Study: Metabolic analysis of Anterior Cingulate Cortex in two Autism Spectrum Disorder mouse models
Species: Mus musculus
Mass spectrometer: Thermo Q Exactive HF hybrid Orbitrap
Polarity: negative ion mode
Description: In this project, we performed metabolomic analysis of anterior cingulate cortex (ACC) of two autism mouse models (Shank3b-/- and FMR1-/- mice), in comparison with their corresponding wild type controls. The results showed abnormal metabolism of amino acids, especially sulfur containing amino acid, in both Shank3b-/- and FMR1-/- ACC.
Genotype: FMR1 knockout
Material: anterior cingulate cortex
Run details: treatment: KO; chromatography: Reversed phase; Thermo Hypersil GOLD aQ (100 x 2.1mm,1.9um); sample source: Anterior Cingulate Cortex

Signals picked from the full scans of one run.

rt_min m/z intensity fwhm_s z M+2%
1.09 525.019 4.4e5 4 - -
1.09 204.946 4.4e5 4 - -
1.09 587.935 4.0e5 3 1 -
1.09 289.949 3.9e5 3 - -
1.09 497.067 3.8e5 5 1 -
1.09 380.016 3.7e5 5 - -
1.09 116.950 3.7e5 4 - -
1.09 293.943 3.5e5 3 - -
1.09 353.005 3.4e5 5 - -
1.09 161.936 3.3e5 18 - -
1.09 107.927 2.7e5 3 - -
1.09 631.058 2.7e5 5 - -
1.09 292.945 2.5e5 3 - -
1.09 423.900 2.4e5 3 - -
1.09 106.929 2.3e5 4 - -
1.09 330.938 2.2e5 4 - -
1.09 234.940 2.0e5 3 - -
1.09 424.898 2.0e5 4 - -
1.09 279.938 2.0e5 4 - -
1.09 106.919 1.8e5 5 - -
1.09 132.945 1.7e5 3 - -
1.09 283.914 1.6e5 3 - -
1.09 175.953 1.5e5 3 - -
1.09 118.945 1.4e5 3 - -
1.09 162.935 1.3e5 4 - -
1.09 349.863 1.3e5 3 - -
1.09 312.953 1.2e5 3 - -
1.09 174.934 1.2e5 9 - -
1.09 350.860 1.1e5 3 - -
1.11 290.946 1.1e6 3 - -
1.11 439.965 7.7e5 3 - -
1.11 332.007 5.5e5 3 - -
1.11 432.933 5.5e5 3 - -
1.11 494.888 4.8e5 3 - -
1.11 579.028 4.6e5 5 - -
1.11 586.937 4.4e5 3 - -
1.11 331.009 4.2e5 3 - -
1.11 440.963 4.1e5 4 - -
1.11 301.925 3.5e5 3 - -
1.11 159.958 3.4e5 3 - -
1.11 196.976 2.7e5 4 - -
1.11 250.933 2.4e5 4 - -
1.11 269.249 2.1e5 35 - -
1.11 273.002 1.9e5 4 - -
1.11 645.074 1.8e5 4 - -
1.12 261.073 1.0e6 5 - -
1.12 249.953 7.1e5 4 - -
1.12 271.972 7.0e5 5 - -
1.12 317.977 6.9e5 3 - -
1.12 218.016 6.3e5 3 - -
1.12 523.036 6.3e5 3 - -
1.12 257.078 5.6e5 5 - -
1.12 247.058 4.1e5 4 - -
1.12 229.047 3.3e5 4 - -
1.12 169.910 3.1e5 3 - -
1.12 304.061 2.9e5 5 - -
1.12 318.095 2.0e5 4 - -
1.12 282.917 1.5e5 3 - -
1.14 389.954 1.3e6 4 - -
1.14 328.936 1.2e6 3 - -
1.14 174.080 1.2e6 7 - -
1.14 447.960 1.1e6 4 - -
1.14 345.915 1.1e6 5 - -
1.14 346.913 8.8e5 3 - -
1.14 391.033 7.9e5 5 - -
1.14 405.010 5.8e5 3 - -
1.14 179.885 5.8e5 4 - -
1.14 207.015 5.7e5 3 - -
1.14 306.941 5.0e5 3 - -
1.14 377.014 4.6e5 4 - -
1.14 210.992 4.5e5 4 - -
1.14 241.904 3.9e5 3 - -
1.14 311.003 3.5e5 6 - -
1.14 521.984 2.5e5 4 - -
1.15 319.044 1.2e6 4 - -
1.15 344.040 9.8e5 3 - -
1.15 175.038 9.6e5 6 - -
1.15 393.993 9.0e5 3 - -
1.15 213.909 8.7e5 4 - -
1.15 241.060 7.2e5 4 - -
1.15 197.895 6.5e5 3 - -
1.15 330.045 5.6e5 3 - -
1.15 297.071 4.9e5 5 - -
1.15 368.025 3.2e5 8 - -
1.15 429.024 2.7e5 5 - -
1.15 389.078 2.1e5 4 - -
1.17 300.941 1.3e6 3 - -
1.17 599.099 1.3e6 4 - -
1.17 326.991 1.1e6 3 - -
1.17 288.950 1.1e6 3 - -
1.17 112.041 1.0e6 6 - -
1.17 337.043 1.0e6 3 - -
1.17 378.013 9.7e5 3 - -
1.17 455.926 8.8e5 4 - -
1.17 285.927 7.5e5 4 - -
1.17 387.045 6.8e5 3 - -
1.17 299.943 6.8e5 3 - -
1.17 140.977 6.6e5 4 - -
1.17 256.045 6.0e5 4 - -
1.17 196.023 5.7e5 4 - -
